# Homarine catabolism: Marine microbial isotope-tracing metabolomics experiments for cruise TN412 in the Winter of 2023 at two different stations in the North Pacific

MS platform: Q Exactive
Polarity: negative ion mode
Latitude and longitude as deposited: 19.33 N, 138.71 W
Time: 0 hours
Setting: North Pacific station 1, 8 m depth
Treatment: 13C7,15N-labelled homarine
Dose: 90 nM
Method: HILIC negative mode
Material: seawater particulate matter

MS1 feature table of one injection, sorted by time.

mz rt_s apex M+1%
132.019 788 4.4e4 -
140.965 789 2.0e5 -
100.984 789 1.6e5 -
179.057 789 5.9e4 -
238.949 789 5.6e4 -
288.958 789 5.1e4 -
76.990 794 3.3e5 -
138.019 795 4.8e4 -
94.040 795 4.5e4 -
117.045 795 4.4e4 -
76.987 796 1.9e5 -
61.004 797 4.4e4 -
165.019 800 8.4e4 -
310.898 800 7.1e4 -
214.080 801 1.7e5 -
76.990 802 3.4e5 -
220.944 802 5.8e4 -
221.943 802 4.9e4 -
254.425 802 4.4e4 -
117.018 803 5.1e5 -
147.029 803 1.5e5 -
61.027 803 7.0e4 -
257.948 803 5.2e4 -
61.027 804 6.2e4 -
311.398 804 5.3e4 -
173.977 804 4.5e4 -
283.638 804 4.4e4 -
61.001 806 2.9e5 -
134.981 807 2.2e5 -
76.987 807 1.9e5 -
71.013 809 4.8e4 -
191.093 810 8.9e4 -
211.073 811 4.5e4 -
61.017 812 1.1e5 -
204.089 813 7.6e4 -
228.089 813 5.5e4 -
180.957 813 5.0e4 -
151.050 813 5.0e4 -
123.019 814 6.9e4 -
159.030 814 5.5e4 -
178.062 814 5.2e4 -
129.055 815 5.9e4 -
145.013 815 5.0e4 -
143.035 815 4.9e4 -
212.132 815 4.5e4 -
156.000 816 8.3e4 -
116.927 817 2.5e5 -
255.923 817 7.6e4 -
72.008 817 5.8e4 -
61.004 817 5.7e4 -
146.054 818 4.7e4 -
120.056 818 4.7e5 -
143.107 818 9.7e4 -
127.050 818 5.7e4 -
149.054 818 4.6e4 -
135.944 819 1.6e5 -
310.897 819 4.4e4 -
119.024 820 1.1e5 -
89.023 821 1.6e5 -
177.040 821 6.6e4 -
117.020 821 5.4e4 -
122.035 822 3.5e5 -
165.077 822 8.0e4 -
220.944 823 7.0e4 -
132.019 823 4.7e4 -
134.981 824 2.4e5 -
61.001 825 3.6e5 -
103.998 825 1.5e5 -
98.035 826 7.2e4 -
117.019 826 5.7e4 -
311.398 827 4.6e4 -
61.018 828 7.3e4 -
300.924 828 4.8e4 -
200.057 829 5.2e4 -
206.952 830 9.0e4 -
61.027 830 7.6e4 -
94.040 830 6.1e4 -
156.000 830 5.6e4 -
115.075 832 1.5e5 -
256.947 832 1.3e5 -
237.124 832 5.6e4 -
61.005 832 5.4e4 -
174.974 832 5.4e4 -
175.024 833 2.3e5 -
258.944 837 5.8e4 -
190.974 839 3.7e5 -
230.967 839 5.0e4 -
103.003 840 1.8e5 -
121.028 840 1.7e5 -
115.003 840 9.1e4 -
179.056 840 8.0e4 -
199.170 841 5.0e4 -
159.030 842 5.2e4 -
198.078 843 1.4e5 -
173.977 843 5.3e4 -
96.976 843 4.8e4 -
155.035 843 4.6e4 -
61.001 843 2.6e5 -
76.003 843 5.8e4 -
158.071 844 6.2e4 -
205.073 844 5.0e4 -
133.013 845 4.4e5 -
115.075 845 1.3e5 -
163.062 846 4.7e5 -
82.040 846 4.3e5 -
122.035 846 4.3e5 -
66.008 846 4.1e5 -
171.067 846 3.0e5 -
159.067 846 3.0e5 11
124.051 846 2.7e5 -
108.019 846 2.5e5 -
97.040 846 1.7e5 -
67.029 846 1.7e5 -
111.019 846 1.5e5 -
202.073 846 1.2e5 -
152.046 846 1.0e5 -
117.019 846 1.0e5 -
94.029 846 1.0e5 -
164.046 846 9.9e4 -
160.062 846 9.9e4 -
184.062 846 9.1e4 -
94.004 846 8.4e4 -
139.050 846 8.3e4 -
107.037 846 8.2e4 -
79.029 846 8.1e4 -
156.000 846 7.6e4 -
138.030 846 7.3e4 -
129.091 846 7.1e4 -
188.057 846 7.0e4 -
151.050 846 6.7e4 -
146.054 846 5.9e4 -
199.062 846 5.6e4 -
158.035 846 5.0e4 -
176.046 846 4.7e4 -
239.105 846 4.7e4 -
137.071 846 4.5e4 -
241.084 846 4.4e4 -
82.029 847 4.9e5 -
81.045 847 4.2e5 -
138.066 847 1.9e5 -
108.056 847 1.3e5 -
84.019 847 1.0e5 -
135.067 847 9.1e4 -
140.046 847 8.6e4 -
104.024 847 8.5e4 -
98.035 847 7.2e4 -
94.040 847 6.7e4 -
127.050 847 6.4e4 -
84.044 847 6.3e4 -
95.060 847 5.9e4 -
154.061 847 5.3e4 -
61.017 848 1.2e5 -
253.924 848 5.0e4 -
171.138 848 4.6e4 -
221.445 848 4.4e4 -
147.030 849 7.2e4 -
196.062 849 6.3e4 -
61.001 850 3.6e5 -
257.948 851 5.2e4 -
61.017 852 1.8e5 -
142.040 852 9.5e4 -
151.062 852 6.9e4 -
132.019 852 6.2e4 -
200.057 852 5.4e4 -
110.024 852 5.4e4 -
311.398 852 4.8e4 -
180.077 852 4.6e4 -
121.059 852 4.4e4 -
122.035 855 3.0e5 -
147.055 855 4.9e4 -
289.033 856 5.8e4 -
176.082 856 5.5e4 -
92.049 856 1.3e5 -
157.011 856 4.6e4 -
61.017 858 1.0e5 -
134.035 859 3.8e5 -
157.051 859 3.4e5 -
116.024 859 1.8e5 -
161.046 859 1.7e5 -
173.046 859 1.5e5 -
166.061 859 1.1e5 -
216.089 859 9.9e4 -
174.067 859 9.4e4 -
201.078 859 9.0e4 -
108.039 859 8.7e4 -
135.030 859 8.6e4 -
210.078 859 8.2e4 -
225.089 859 8.0e4 -
203.093 859 7.6e4 -
148.062 859 7.0e4 -
191.057 859 6.8e4 -
158.046 859 6.6e4 -
188.094 859 6.2e4 -
205.073 859 5.6e4 -
158.035 859 5.2e4 -
185.083 860 8.3e4 -
156.056 860 7.8e4 -
122.071 860 5.3e4 -
176.046 860 4.9e4 -
198.956 861 9.2e4 -
197.083 861 4.7e4 -
76.987 862 3.3e5 -
160.051 862 1.5e5 -
134.071 862 1.4e5 -
178.061 862 7.4e4 -
137.046 862 7.0e4 -
193.073 862 6.7e4 -
84.027 862 5.2e4 -
61.027 864 6.2e4 -
61.036 865 6.9e4 -
135.982 865 4.6e4 -
90.970 866 4.0e5 -
193.973 867 7.3e4 -
61.001 868 2.7e5 -
212.017 868 4.6e4 -
192.972 869 1.7e5 -
61.027 869 7.6e4 -
253.925 869 5.4e4 -
215.094 869 4.6e4 -
360.888 870 5.0e4 -
191.975 872 1.7e5 -
143.107 872 9.2e4 -
131.043 872 4.6e4 -
176.046 872 4.5e4 -
237.124 873 4.6e4 -
113.035 874 8.6e4 -
162.078 874 7.0e4 -
127.050 874 6.5e4 -
151.062 874 6.2e4 -
143.035 874 5.2e4 -
151.039 876 5.3e4 -
254.923 876 4.8e4 -
149.054 878 4.5e4 -
99.019 881 1.6e5 -
137.940 881 8.8e4 -
117.019 881 7.6e4 -
76.003 881 6.7e4 -
117.045 881 5.8e4 -
238.949 881 4.9e4 -
61.001 881 2.4e5 -
311.897 881 7.8e4 55
75.993 882 3.3e5 -
300.924 882 5.0e4 -
179.057 884 8.1e4 -
205.073 884 4.4e4 -
61.027 885 5.9e4 -
61.017 886 1.8e5 -
104.024 887 6.0e4 -
141.001 888 1.0e5 -
146.054 888 4.6e4 -
76.990 889 3.5e5 -
135.944 889 2.1e5 -
250.963 889 4.4e4 -
133.984 892 2.1e5 -
228.089 894 5.8e4 -
78.918 894 4.7e4 -
158.035 896 4.5e4 -
101.060 897 1.1e5 -
252.921 897 9.5e4 -
200.986 898 2.2e5 -
157.015 899 3.0e5 -
122.035 900 5.0e5 -
103.998 900 4.8e5 -
118.040 900 4.3e5 -
123.055 900 4.1e5 -
134.035 900 3.9e5 -
61.017 900 3.3e5 -
138.937 901 2.3e5 -
96.712 902 3.4e5 -
217.897 904 3.4e5 -
226.931 905 3.5e5 -
87.044 905 3.2e5 -
100.959 905 4.1e5 -
123.987 905 3.2e5 -
218.893 906 3.8e5 -
213.073 907 4.2e5 -
157.051 908 4.5e5 -
73.028 909 3.0e5 -
93.008 910 3.4e5 -
81.952 913 3.9e5 -
171.067 915 5.0e5 -
214.081 915 2.9e5 -
65.997 917 4.3e5 -
124.051 917 2.7e5 -
61.001 917 4.3e5 -
157.123 918 2.1e5 -
138.066 919 2.5e5 -
118.941 920 4.2e5 -
66.009 920 3.9e5 -
123.055 920 3.7e5 -
93.033 920 2.3e5 -
93.008 921 5.1e5 -
150.066 921 4.2e5 -
147.067 921 3.9e5 -
255.233 922 1.8e5 -
115.075 922 1.8e5 -
96.978 923 2.9e5 -
61.998 923 1.6e5 -
144.056 924 2.0e5 -
532.769 924 1.8e5 -
249.970 924 1.3e5 -
101.060 926 1.6e5 -
82.040 927 4.5e5 -
125.035 927 2.1e5 -
173.082 927 2.0e5 -
94.029 927 1.5e5 -
152.046 927 1.5e5 -
198.078 927 1.3e5 -
100.039 927 1.0e5 -
165.077 927 9.9e4 -
108.039 927 9.4e4 -
534.765 928 1.1e5 -
283.264 928 9.9e4 -
201.078 928 8.5e4 -
191.093 928 7.4e4 -
91.021 930 1.9e5 -
434.801 930 1.4e5 -
435.800 930 1.3e5 -
61.036 931 1.1e5 -
78.918 931 5.1e4 -
210.059 932 1.5e5 -
196.885 932 1.2e5 -
256.877 932 1.1e5 -
84.044 932 9.0e4 -
336.834 933 1.0e5 -
276.866 933 7.7e4 -
326.848 933 6.8e4 -
154.965 934 1.1e5 -
227.881 934 5.6e4 -
238.879 934 5.5e4 -
212.132 935 4.9e4 -
61.017 938 2.3e5 -
76.969 939 1.1e5 -
212.017 939 4.6e4 -
128.967 940 1.5e5 -
80.916 940 6.9e4 -
76.003 940 6.0e4 -
186.958 940 5.8e4 -
179.057 940 5.0e4 -
230.105 941 4.6e4 -
117.019 942 8.1e4 -
176.932 943 9.8e4 -
194.930 944 1.7e5 -
61.017 944 1.4e5 -
195.931 944 5.4e4 -
210.908 944 4.5e4 -
196.928 945 6.3e4 -
234.923 948 5.2e4 -
117.091 949 6.2e4 -
176.082 951 6.9e4 -
199.073 951 5.0e4 -
147.055 951 4.4e4 -
253.922 952 4.6e4 -
254.919 953 5.3e4 -
61.027 954 7.1e4 -
97.003 954 4.6e4 -
175.024 957 1.8e5 -
252.921 957 1.1e5 -
88.987 957 6.5e4 -
118.004 958 4.4e4 -
237.089 958 4.4e4 -
166.054 960 1.5e5 -
214.080 961 1.6e5 -
126.030 961 5.1e4 -
144.056 963 1.9e5 -
183.067 963 7.1e4 -
176.057 963 6.1e4 -
149.054 963 4.8e4 -
136.051 964 4.9e5 -
108.056 964 1.2e5 -
174.067 964 1.0e5 -
191.093 964 8.4e4 -
148.062 964 6.1e4 -
147.056 964 5.9e4 -
185.046 964 4.4e4 -
109.941 964 4.4e4 -
159.067 965 3.1e5 -
61.017 965 2.2e5 -
150.030 965 9.8e4 -
117.019 965 6.3e4 -
141.030 965 4.5e4 -
214.081 966 1.3e5 -
201.078 968 8.8e4 -
146.024 969 5.6e4 -
61.001 970 3.7e5 -
188.094 971 5.2e4 -
131.043 971 4.5e4 -
96.056 972 1.8e5 -
61.002 972 1.1e5 -
117.020 972 6.4e4 -
107.037 973 7.8e4 -
135.944 976 2.3e5 -
73.016 978 6.8e4 -
146.046 978 5.9e4 -
216.089 979 1.1e5 -
238.870 979 9.4e4 -
236.870 979 6.4e4 -
149.035 979 5.8e4 -
137.054 979 4.7e4 -
208.949 979 4.7e4 -
